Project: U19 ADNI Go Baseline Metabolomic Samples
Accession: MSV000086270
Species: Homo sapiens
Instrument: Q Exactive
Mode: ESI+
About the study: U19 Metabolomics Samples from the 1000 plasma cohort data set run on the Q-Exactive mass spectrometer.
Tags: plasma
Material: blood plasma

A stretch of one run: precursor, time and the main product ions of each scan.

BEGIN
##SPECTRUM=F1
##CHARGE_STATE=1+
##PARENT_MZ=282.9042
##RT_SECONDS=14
(62.982, 8)
(80.948, 100)
(82.945, 21)
(90.977, 25)
(96.922, 35)
(98.919, 23)
(104.992, 28)
(120.003, 22)
(144.980, 9)
(150.077, 42)
(158.996, 8)
(162.950, 11)
(164.029, 59)
(226.044, 22)
END

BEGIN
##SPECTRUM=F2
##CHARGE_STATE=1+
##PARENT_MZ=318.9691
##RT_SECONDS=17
(80.948, 71)
(82.945, 22)
(135.003, 10)
(138.906, 14)
(140.903, 7)
(191.040, 4)
(203.052, 100)
(204.056, 4)
END

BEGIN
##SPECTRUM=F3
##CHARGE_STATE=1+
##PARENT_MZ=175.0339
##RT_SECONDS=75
(55.935, 21)
(88.969, 17)
(97.008, 29)
(106.992, 55)
(107.951, 10)
(125.002, 100)
(128.951, 60)
(135.945, 23)
(146.060, 24)
(146.961, 30)
(153.956, 10)
(158.003, 35)
(158.961, 10)
(175.034, 23)
END

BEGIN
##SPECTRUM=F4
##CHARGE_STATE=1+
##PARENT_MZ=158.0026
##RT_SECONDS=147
(55.935, 33)
(72.938, 13)
(78.997, 14)
(90.948, 14)
(90.977, 22)
(97.008, 46)
(106.992, 87)
(107.950, 12)
(113.964, 52)
(125.002, 100)
(128.951, 52)
(131.974, 18)
(135.945, 23)
(146.961, 17)
END

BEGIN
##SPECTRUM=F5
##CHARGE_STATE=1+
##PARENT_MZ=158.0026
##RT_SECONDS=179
(55.935, 30)
(72.081, 15)
(78.998, 13)
(90.948, 11)
(90.977, 42)
(97.008, 55)
(106.992, 99)
(107.951, 12)
(113.964, 43)
(125.002, 100)
(128.951, 48)
(131.974, 19)
(135.945, 23)
(146.961, 16)
END

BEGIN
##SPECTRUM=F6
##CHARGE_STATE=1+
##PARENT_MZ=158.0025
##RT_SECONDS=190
(55.935, 25)
(72.081, 18)
(72.938, 9)
(78.997, 16)
(90.948, 10)
(90.977, 55)
(97.008, 48)
(106.992, 100)
(113.964, 34)
(125.002, 96)
(128.951, 44)
(131.974, 19)
(135.945, 16)
(146.961, 12)
END

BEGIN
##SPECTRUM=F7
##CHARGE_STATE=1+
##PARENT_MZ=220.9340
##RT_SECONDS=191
(58.066, 12)
(90.977, 100)
(119.049, 5)
(135.044, 6)
(139.963, 5)
(164.920, 11)
(174.984, 6)
(178.122, 7)
END

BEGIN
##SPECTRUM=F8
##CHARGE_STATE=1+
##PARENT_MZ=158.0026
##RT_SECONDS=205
(55.935, 22)
(72.081, 18)
(78.997, 14)
(90.948, 12)
(90.977, 51)
(97.008, 46)
(98.097, 18)
(106.992, 78)
(113.964, 33)
(125.002, 100)
(128.951, 33)
(131.974, 16)
(135.945, 16)
(146.961, 11)
END

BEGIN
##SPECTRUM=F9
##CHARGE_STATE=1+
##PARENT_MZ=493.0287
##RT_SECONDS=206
(62.982, 19)
(104.992, 53)
(116.992, 58)
(119.008, 9)
(126.974, 5)
(132.987, 7)
(148.982, 5)
(160.982, 6)
(180.985, 6)
(221.003, 100)
(222.006, 9)
(316.996, 77)
(318.000, 10)
(493.030, 8)
END

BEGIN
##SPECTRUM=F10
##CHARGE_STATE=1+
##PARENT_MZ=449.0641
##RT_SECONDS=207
(97.065, 2)
(181.010, 30)
(199.021, 100)
(200.024, 7)
(273.033, 29)
(291.044, 2)
(374.106, 2)
(449.065, 23)
END

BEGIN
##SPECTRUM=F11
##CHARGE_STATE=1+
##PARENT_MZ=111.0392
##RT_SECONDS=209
(56.965, 19)
(60.045, 6)
(70.066, 7)
(77.999, 15)
(79.018, 6)
(86.993, 13)
(87.004, 100)
(88.005, 16)
(88.023, 17)
(89.002, 11)
(96.010, 14)
(97.010, 26)
(98.007, 6)
(105.003, 12)
END

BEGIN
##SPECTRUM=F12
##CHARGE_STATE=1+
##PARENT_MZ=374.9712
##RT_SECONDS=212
(142.938, 20)
(295.014, 100)
(296.018, 14)
END

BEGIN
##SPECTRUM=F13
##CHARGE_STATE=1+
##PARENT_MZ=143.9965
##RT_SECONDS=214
(58.066, 4)
(62.930, 4)
(72.081, 19)
(84.960, 45)
(97.008, 4)
(98.097, 4)
(100.112, 100)
(102.970, 9)
(103.956, 6)
(114.115, 33)
(120.023, 13)
(120.981, 4)
(121.966, 29)
(122.019, 4)
END

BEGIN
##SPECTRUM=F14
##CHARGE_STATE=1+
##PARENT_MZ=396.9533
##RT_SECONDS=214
(60.028, 5)
(80.948, 19)
(90.977, 10)
(115.130, 5)
(118.046, 5)
(135.003, 5)
(149.071, 5)
(154.963, 5)
(164.920, 100)
(260.927, 5)
(292.146, 5)
(316.997, 50)
(396.953, 12)
END

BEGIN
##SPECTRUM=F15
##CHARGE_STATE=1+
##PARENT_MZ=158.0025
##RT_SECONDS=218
(55.935, 19)
(72.081, 21)
(78.997, 16)
(90.948, 10)
(90.977, 100)
(97.008, 48)
(98.097, 20)
(106.992, 85)
(107.951, 8)
(113.964, 30)
(125.002, 94)
(128.951, 34)
(131.974, 19)
(135.945, 18)
END

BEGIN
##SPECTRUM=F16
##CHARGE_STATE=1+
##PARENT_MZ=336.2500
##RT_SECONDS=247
(73.951, 3)
(74.100, 3)
(80.948, 29)
(82.945, 7)
(90.977, 15)
(100.105, 4)
(122.962, 4)
(135.155, 4)
(140.068, 5)
(175.921, 5)
(268.188, 4)
(268.924, 5)
(328.128, 4)
(336.250, 100)
END

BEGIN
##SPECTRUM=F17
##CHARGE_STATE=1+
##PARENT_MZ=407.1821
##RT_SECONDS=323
(53.976, 5)
(65.886, 6)
(80.948, 19)
(82.946, 8)
(90.977, 62)
(113.060, 7)
(135.003, 13)
(158.964, 8)
(173.028, 6)
(220.934, 13)
(360.209, 7)
(407.181, 100)
END

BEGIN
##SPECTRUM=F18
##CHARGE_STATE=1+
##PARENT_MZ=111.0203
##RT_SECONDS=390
(70.029, 3)
(70.066, 4)
(72.938, 4)
(77.999, 4)
(83.061, 4)
(87.004, 100)
(88.005, 56)
(89.002, 31)
(90.948, 4)
(96.010, 16)
(97.010, 43)
(98.007, 16)
(99.014, 2)
END

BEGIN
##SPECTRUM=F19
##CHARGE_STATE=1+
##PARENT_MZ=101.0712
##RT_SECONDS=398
(59.061, 100)
(60.045, 20)
(61.040, 2)
(74.097, 2)
(101.071, 5)
END

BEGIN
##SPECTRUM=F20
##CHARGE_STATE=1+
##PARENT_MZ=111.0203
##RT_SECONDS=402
(69.045, 5)
(70.029, 5)
(70.066, 5)
(72.938, 4)
(77.999, 6)
(83.061, 4)
(87.004, 100)
(88.005, 74)
(89.002, 31)
(90.948, 3)
(93.045, 2)
(96.009, 11)
(97.010, 39)
(98.007, 20)
END

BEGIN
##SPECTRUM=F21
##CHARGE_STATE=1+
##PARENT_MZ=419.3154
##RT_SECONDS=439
(50.948, 5)
(53.066, 5)
(57.071, 37)
(71.086, 54)
(82.945, 6)
(85.101, 36)
(149.023, 100)
(167.033, 8)
(383.100, 8)
END

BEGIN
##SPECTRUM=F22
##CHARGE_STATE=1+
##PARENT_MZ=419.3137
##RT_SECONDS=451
(51.947, 5)
(57.070, 32)
(71.086, 71)
(81.964, 5)
(85.099, 6)
(85.102, 33)
(149.023, 100)
(150.026, 9)
(203.070, 5)
(377.284, 6)
END

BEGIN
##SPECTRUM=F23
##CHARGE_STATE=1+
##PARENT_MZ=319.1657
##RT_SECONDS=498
(90.977, 7)
(182.894, 4)
(184.889, 92)
(252.876, 13)
(319.166, 100)
END

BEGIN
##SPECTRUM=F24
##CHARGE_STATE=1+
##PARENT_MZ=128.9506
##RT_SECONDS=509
(77.999, 9)
(86.007, 6)
(87.004, 100)
(96.010, 10)
(111.968, 4)
(113.964, 77)
END

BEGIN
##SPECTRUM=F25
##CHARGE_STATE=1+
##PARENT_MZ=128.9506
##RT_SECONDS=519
(77.999, 6)
(78.997, 3)
(84.045, 3)
(84.081, 3)
(86.007, 4)
(87.004, 100)
(88.953, 3)
(96.010, 13)
(97.008, 8)
(100.025, 2)
(107.950, 2)
(111.968, 5)
(113.964, 77)
(120.024, 2)
END

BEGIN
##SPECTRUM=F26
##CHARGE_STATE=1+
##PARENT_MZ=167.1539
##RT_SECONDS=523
(84.960, 100)
(102.970, 21)
(120.981, 8)
(125.986, 4)
(126.972, 2)
(128.019, 3)
(143.997, 5)
(146.029, 5)
(167.154, 16)
END

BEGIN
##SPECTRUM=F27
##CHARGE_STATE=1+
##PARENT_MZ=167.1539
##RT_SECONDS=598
(84.960, 100)
(102.970, 16)
(120.981, 7)
(125.986, 4)
(128.019, 6)
(143.996, 5)
(146.030, 4)
(167.154, 28)
END
